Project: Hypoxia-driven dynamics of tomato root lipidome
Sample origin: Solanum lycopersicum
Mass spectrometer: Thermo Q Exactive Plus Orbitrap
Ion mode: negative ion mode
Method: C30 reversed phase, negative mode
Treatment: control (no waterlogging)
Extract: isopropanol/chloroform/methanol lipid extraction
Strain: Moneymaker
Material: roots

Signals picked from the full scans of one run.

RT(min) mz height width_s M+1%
11.97 487.3795 5.5e4 11 -
12.00 112.9977 8.0e4 43 -
12.00 159.0381 7.2e4 15 -
12.03 859.4710 1.3e5 14 -
12.03 848.4395 5.1e4 14 54
12.05 101.9323 3.5e5 13 -
12.05 340.2364 2.8e5 60 -
12.05 146.9222 2.8e5 19 -
12.05 754.5027 2.5e5 11 34
12.05 158.9675 1.0e5 34 -
12.05 144.9587 6.0e4 35 -
12.08 159.0403 8.6e4 30 -
12.10 775.5329 4.7e5 22 41
12.10 870.5258 1.6e5 14 82
12.10 815.4607 1.2e5 14 38
12.10 158.9811 1.0e5 13 -
12.10 812.4613 8.5e4 9 60
12.10 860.4710 8.2e4 14 75
12.10 783.5989 6.4e4 13 57
12.10 997.6101 6.2e4 11 46
12.10 830.4728 5.5e4 13 -
12.13 858.4679 2.1e5 14 -
12.16 383.2594 2.8e5 54 -
12.16 158.9689 9.2e4 19 -
12.16 115.8786 9.1e4 35 -
12.16 158.9092 8.7e4 24 -
12.16 115.9151 8.6e4 21 -
12.16 483.1956 6.1e4 21 -
12.18 160.9729 4.5e5 35 -
12.18 802.5512 1.2e5 11 -
12.18 807.5030 5.3e4 8 -
12.21 597.1889 1.9e5 21 37
12.21 160.9174 1.4e5 32 -
12.21 437.2059 1.3e5 19 29
12.21 101.9400 9.3e4 24 -
12.21 160.9901 8.4e4 32 -
12.21 115.9607 8.3e4 30 -
12.21 135.8936 6.8e4 18 -
12.21 822.5298 5.7e4 8 -
12.21 116.9687 5.3e4 31 -
12.24 189.9204 4.2e5 35 -
12.24 145.9301 2.9e5 23 -
12.24 131.9144 1.5e5 32 -
12.24 134.9206 1.5e5 35 -
12.24 118.9352 1.0e5 35 -
12.24 115.9236 9.8e4 35 -
12.24 407.1689 8.2e4 18 -
12.24 115.9228 6.8e4 32 -
12.24 808.5129 6.5e4 13 44
12.24 190.9205 6.4e4 22 -
12.24 186.8873 6.4e4 18 -
12.24 119.0337 5.5e4 22 -
12.26 795.5279 1.5e5 11 -
12.26 127.0388 1.1e5 34 -
12.26 206.8828 6.8e4 18 -
12.26 228.9939 6.5e4 22 -
12.26 183.8971 6.4e4 16 -
12.26 134.9265 5.5e4 24 -
12.29 134.8934 4.8e5 19 -
12.29 114.9327 4.3e5 35 -
12.29 226.9782 3.3e5 16 -
12.29 130.9278 2.5e5 34 -
12.29 342.8552 2.1e5 18 -
12.29 112.9875 1.5e5 21 -
12.29 206.9722 1.3e5 21 -
12.29 102.9306 1.2e5 35 -
12.29 156.8938 1.1e5 19 -
12.29 101.9227 9.2e4 34 -
12.29 332.8267 9.1e4 15 -
12.29 583.1365 8.0e4 18 35
12.29 256.9063 7.0e4 13 -
12.29 299.9193 6.0e4 15 -
12.29 505.4266 5.3e4 8 -
12.32 101.9323 4.4e5 15 -
12.32 200.8583 3.8e5 13 -
12.32 112.9801 1.9e5 23 -
12.32 643.1789 1.5e5 19 57
12.32 159.8929 1.5e5 18 -
12.32 213.9103 1.2e5 16 15
12.32 160.8917 1.2e5 21 -
12.32 160.9345 1.1e5 16 -
12.32 754.5392 9.7e4 10 46
12.32 184.8890 8.2e4 22 -
12.32 188.8870 8.0e4 25 -
12.32 204.8820 6.3e4 16 -
12.32 779.5324 5.2e4 10 -
12.34 698.4772 3.9e5 27 -
12.34 770.4984 3.7e5 11 45
12.34 100.9245 3.2e5 13 9
12.34 162.8924 1.7e5 19 18
12.34 136.8905 1.4e5 57 -
12.34 303.8986 1.4e5 15 -
12.34 114.9885 1.3e5 22 -
12.34 180.9726 1.2e5 21 -
12.34 221.8784 1.1e5 22 -
12.34 115.8798 9.0e4 16 -
12.34 201.8585 8.8e4 15 -
12.34 779.4986 8.3e4 11 43
12.34 210.9160 7.7e4 16 -
12.34 161.8930 7.2e4 19 -
12.34 158.9108 7.2e4 16 -
12.34 164.8946 6.8e4 19 -
12.34 629.1269 6.2e4 16 48
12.34 192.8897 6.0e4 28 -
12.34 119.9230 5.8e4 18 -
12.34 330.8570 5.5e4 11 -
12.34 762.5070 5.4e4 11 -
12.37 259.9007 1.6e5 15 -
12.37 173.9254 1.6e5 21 -
12.37 190.8876 1.2e5 23 -
12.37 336.8558 9.6e4 13 -
12.37 115.9153 9.4e4 26 -
12.37 128.9273 9.4e4 34 -
12.37 115.9593 9.2e4 18 -
12.37 794.5348 8.9e4 10 -
12.37 261.9143 8.9e4 16 -
12.37 118.9315 8.8e4 34 -
12.37 643.4413 7.0e4 11 -
12.37 334.8550 6.8e4 15 -
12.37 158.8922 6.6e4 24 -
12.37 340.8598 6.5e4 18 -
12.37 157.9000 6.4e4 15 -
12.37 144.9164 5.6e4 15 -
12.37 335.8563 5.5e4 13 -
12.37 178.9769 5.1e4 23 -
12.40 142.9279 3.9e5 35 -
12.40 575.4354 3.6e5 11 41
12.40 693.4752 1.7e5 10 37
12.40 341.8575 1.6e5 18 -
12.40 199.8504 1.5e5 15 -
12.40 728.4788 1.2e5 11 51
12.40 343.8524 6.0e4 18 -
12.40 257.9084 6.0e4 15 -
12.42 750.5072 2.9e5 9 50
12.42 112.9449 1.7e5 10 -
12.42 705.4715 1.7e5 11 53
12.42 551.1990 1.4e5 21 -
12.42 682.4880 1.4e5 13 38
12.42 112.9809 1.4e5 6 -
12.42 127.0388 1.2e5 34 -
12.42 614.5005 1.0e5 14 45
12.42 743.4867 6.8e4 13 69
12.45 248.9604 6.7e4 16 -
12.48 219.1751 6.5e4 11 -
12.48 111.0074 5.9e4 53 -
12.50 112.9977 8.6e4 30 -
12.53 894.5472 5.6e4 8 48
12.55 827.6457 5.8e4 13 -
12.55 826.6656 5.1e4 12 51
12.56 113.0231 1.3e5 5 -
12.56 112.9977 7.2e4 4 -
12.58 216.8533 1.3e5 5 -
12.58 766.5355 8.4e4 5 -
12.61 754.5035 1.1e5 11 -
12.61 816.5320 8.6e4 16 45
12.61 112.9977 5.1e4 3 -
12.62 720.4913 1.0e5 10 -
12.62 975.4908 7.8e4 16 78
12.62 740.5271 5.7e4 11 -
12.64 826.6426 1.2e5 15 -
12.64 767.5473 8.3e4 6 -
12.68 719.4876 2.2e5 13 -
12.70 889.5299 1.3e5 7 44
12.72 947.5950 1.2e5 7 48
12.72 935.5194 6.8e4 7 63
12.75 772.5154 1.9e5 14 42
12.75 791.5308 1.2e5 9 67
12.78 765.5165 1.0e5 9 54
12.78 578.4194 7.0e4 11 35
12.83 112.9801 1.2e5 28 -
12.83 657.4505 8.3e4 19 33
12.86 859.5345 4.8e5 11 54
12.86 954.2337 3.4e5 16 55
12.86 840.5457 3.4e5 10 53
12.86 726.5506 2.7e5 8 46
12.86 814.5612 2.1e5 10 61
12.86 100.9245 1.6e5 13 -
12.86 741.4718 1.5e5 17 42
12.86 118.9229 1.4e5 18 -
12.86 239.0595 1.0e5 18 -
12.86 762.5304 9.8e4 10 47
12.86 165.0399 9.5e4 18 -
12.86 715.4563 9.3e4 17 44
12.86 760.5580 6.7e4 8 44
12.86 730.5034 5.8e4 10 40
12.89 145.9225 4.5e5 19 10
12.89 767.5318 3.7e5 10 45
12.89 216.8533 1.7e5 10 -
12.89 814.5244 9.9e4 11 57
12.89 437.2061 6.0e4 13 -
12.89 115.9595 5.1e4 17 -
12.91 112.9450 1.3e5 11 -
12.91 226.9782 8.4e4 8 -
12.91 173.9253 6.0e4 16 -
12.94 117.9350 4.6e5 22 -
12.94 206.9722 7.1e4 18 -
12.94 112.9978 7.0e4 22 -
12.97 643.1788 1.3e5 8 46
12.97 342.8552 1.1e5 11 -
12.97 341.8575 9.0e4 11 -
12.97 597.1891 7.1e4 13 42
12.97 160.9174 6.9e4 16 -
12.97 766.5398 5.7e4 19 -
12.99 212.9104 3.5e5 15 -
12.99 258.9008 3.4e5 8 -
12.99 200.8583 1.6e5 8 -
12.99 313.0786 1.4e5 16 19
12.99 212.8491 9.4e4 8 -
12.99 259.9007 7.9e4 8 -
12.99 206.8503 5.9e4 8 -
12.99 209.8493 5.6e4 8 -
12.99 201.8585 5.1e4 10 -
13.02 136.8905 3.1e5 8 -
13.02 135.8936 1.2e5 8 -
13.02 210.8484 8.5e4 8 -
13.02 208.8482 6.3e4 7 -
13.02 132.8990 5.2e4 13 -
13.02 137.8907 5.1e4 7 -
13.05 845.4282 2.0e5 18 -
13.05 838.4346 7.3e4 14 76
13.08 829.5666 4.1e5 16 27
13.10 561.5232 1.3e5 9 35
13.10 577.4475 9.7e4 9 31
13.14 707.4870 1.4e5 10 49
13.14 852.5752 9.7e4 13 -
13.16 760.5577 1.3e5 9 49
13.16 831.5301 1.1e5 9 58
13.17 846.4312 1.2e5 16 34
13.17 887.4383 8.5e4 16 67
13.17 739.1526 6.1e4 8 -
13.17 737.8489 5.7e4 12 44
13.19 886.4385 5.9e4 14 -
13.21 767.5307 7.8e4 10 -
13.21 853.5808 6.6e4 11 -
13.23 598.5057 3.9e5 12 40
13.23 781.6322 8.4e4 9 -
13.23 384.2629 7.4e4 53 -
13.23 842.4278 6.7e4 13 71
13.26 405.3377 3.1e5 11 29
13.26 595.4219 1.2e5 12 40
13.29 666.4929 1.1e5 6 45
13.29 752.5355 6.9e4 8 -
13.31 596.4899 3.4e5 12 35
13.31 710.4666 2.2e5 11 45
13.34 664.4776 2.4e5 11 37
13.34 771.5190 9.5e4 14 -
13.36 112.9800 1.3e5 8 -
13.39 768.5187 5.5e4 14 48
13.41 707.4873 1.6e5 12 45
13.41 835.5587 1.6e5 11 57
13.41 181.0862 1.1e5 121 -
13.41 112.9976 7.7e4 24 -
13.44 216.8534 2.4e5 29 -
13.47 859.5346 2.9e5 13 52
13.47 176.9124 1.3e5 13 -
13.47 824.5458 8.5e4 16 66
13.47 756.5635 8.1e4 8 46
13.49 776.5454 3.0e5 13 51
13.49 892.6076 6.8e4 16 48
13.49 779.5313 5.6e4 6 -
13.52 798.5293 3.5e5 15 51
13.52 100.9245 2.1e5 25 -
13.55 683.4663 2.9e5 23 -
13.58 146.9224 3.0e5 176 -
13.58 639.4483 8.6e4 8 -
13.58 112.9977 7.7e4 7 -
13.60 113.9249 4.6e5 27 -
13.60 739.5410 2.7e5 15 -
13.60 231.9314 2.5e5 45 -
13.60 138.0185 2.2e5 52 -
13.60 112.9883 1.8e5 38 -
13.60 112.9450 1.7e5 27 -
13.60 786.5736 1.4e5 13 55
13.60 781.5478 1.0e5 10 45
13.60 873.5500 9.1e4 11 49
13.60 840.4724 7.2e4 10 73
13.60 680.4877 6.5e4 15 -
13.63 100.9246 2.6e5 16 -
13.63 112.9807 1.8e5 25 -
13.63 127.0388 1.3e5 106 -
13.63 737.5478 8.8e4 13 34
13.63 623.4536 8.1e4 10 -
13.63 158.9691 7.0e4 11 -
13.63 118.9315 6.3e4 23 -
13.66 793.5148 4.2e5 13 48
13.66 113.0230 2.8e5 16 -
13.66 437.2059 1.3e5 21 26
13.66 115.9150 8.6e4 19 -
13.66 999.6266 8.4e4 11 -
13.66 115.9594 8.3e4 23 -
13.66 112.9895 7.0e4 38 -
13.66 144.9587 5.6e4 21 -
13.68 784.5141 2.9e5 13 47
13.68 764.5241 2.6e5 11 45
13.68 684.4696 1.3e5 23 35
13.68 770.5347 1.1e5 10 34
13.68 134.9206 1.1e5 26 -
13.68 102.9306 9.5e4 26 -
13.68 158.9676 9.0e4 23 -
13.68 551.1990 8.7e4 21 -
13.68 101.9400 8.6e4 24 -
13.68 187.8881 8.0e4 44 -
13.68 159.0402 7.6e4 23 -
13.68 111.0074 6.6e4 74 -
13.68 161.8931 6.5e4 21 -
13.68 709.4823 5.3e4 29 -
13.68 653.5114 5.3e4 11 -
13.71 133.9224 4.4e5 26 10
13.71 114.9327 3.8e5 26 -
13.71 118.9229 3.0e5 21 -
13.71 226.9781 2.4e5 20 -
13.71 219.8782 1.7e5 48 -
13.71 597.1889 1.6e5 18 37
13.71 162.8925 1.5e5 24 -
13.71 131.9144 1.3e5 26 -
13.71 206.9722 1.2e5 24 -
13.71 218.8775 1.2e5 39 -
13.71 199.8505 1.2e5 15 -
13.71 336.8558 9.2e4 16 -
13.71 101.9227 8.4e4 21 -
13.71 407.1690 8.4e4 23 -
13.71 303.8986 8.3e4 16 -
13.71 115.8798 7.8e4 10 -
13.71 115.9607 6.3e4 24 -
13.71 158.8922 6.3e4 21 -
13.71 206.8827 5.8e4 16 -
13.71 810.5287 5.4e4 15 -
13.71 183.8971 5.4e4 23 -
13.71 192.8897 5.3e4 51 -
13.74 101.9323 3.5e5 26 -
13.74 117.9178 3.5e5 26 -
13.74 142.9279 3.3e5 26 -
13.74 200.8583 3.1e5 15 -
13.74 189.9204 3.1e5 26 -
13.74 145.9301 2.3e5 26 -
13.74 342.8551 2.0e5 15 -
13.74 216.8792 1.7e5 44 -
13.74 341.8575 1.6e5 21 -
13.74 259.9007 1.2e5 18 -
13.74 160.9345 1.1e5 13 -
13.74 160.9174 1.1e5 26 -
13.74 160.8917 1.1e5 24 -
13.74 213.9103 1.1e5 20 -
13.74 128.9273 9.8e4 24 -
13.74 332.8269 7.2e4 10 -
13.74 256.9064 7.1e4 15 -
13.74 334.8550 7.0e4 15 -
13.74 210.9160 6.2e4 16 -
13.74 340.8596 6.1e4 26 -
13.74 157.9000 5.3e4 20 -
13.76 134.8934 4.3e5 21 -
13.76 118.9256 2.1e5 26 -
13.76 643.1790 2.1e5 16 54
13.76 130.9278 2.0e5 26 -
13.76 136.8905 1.3e5 23 -
13.76 224.8799 1.2e5 40 -
13.76 221.8784 1.1e5 49 -
13.76 117.9238 1.1e5 23 -
13.76 159.8929 1.0e5 24 -
13.76 173.9254 1.0e5 26 -
13.76 118.9352 9.7e4 26 -
13.76 156.8939 8.9e4 23 -
13.76 180.9726 8.8e4 24 -
13.76 115.8785 8.5e4 20 -
13.76 188.8870 8.5e4 45 -
13.76 261.9142 8.0e4 15 -
13.76 115.9237 7.9e4 18 -
13.76 721.5036 7.3e4 11 39
13.76 201.8585 6.8e4 16 -
13.76 333.8563 6.8e4 16 -
13.76 164.8945 5.8e4 37 -
13.76 343.8528 5.6e4 19 -
13.76 330.8572 5.6e4 13 -
13.76 160.9901 5.2e4 21 -
13.79 121.0282 2.8e5 70 -
13.79 190.8877 1.3e5 41 -
13.79 112.9875 1.2e5 38 -
13.82 112.9809 1.0e5 8 -
13.82 774.5736 6.7e4 13 -
13.82 475.3792 5.9e4 8 -
13.85 764.5458 3.2e5 12 46
13.90 836.5810 7.1e4 12 52
13.90 870.5488 5.8e4 16 -
13.91 742.5383 1.0e5 14 61
13.91 950.4908 6.2e4 14 -
13.94 757.5222 1.3e5 9 -
13.96 951.4904 1.0e5 16 61
13.96 792.5325 7.6e4 14 -
13.97 756.5188 2.2e5 11 -
13.98 743.5471 5.9e4 8 -
14.00 803.3015 5.8e4 10 47
14.07 688.4924 4.9e5 10 36
14.07 767.5313 2.5e5 9 42
14.07 891.5453 1.1e5 6 45
14.07 112.9977 7.7e4 14 -
14.09 770.5353 1.2e5 11 38
14.09 106.8476 9.4e4 8 -
14.09 952.6436 7.0e4 9 53
14.09 106.9591 5.4e4 5 -
14.11 797.5426 2.8e5 10 51
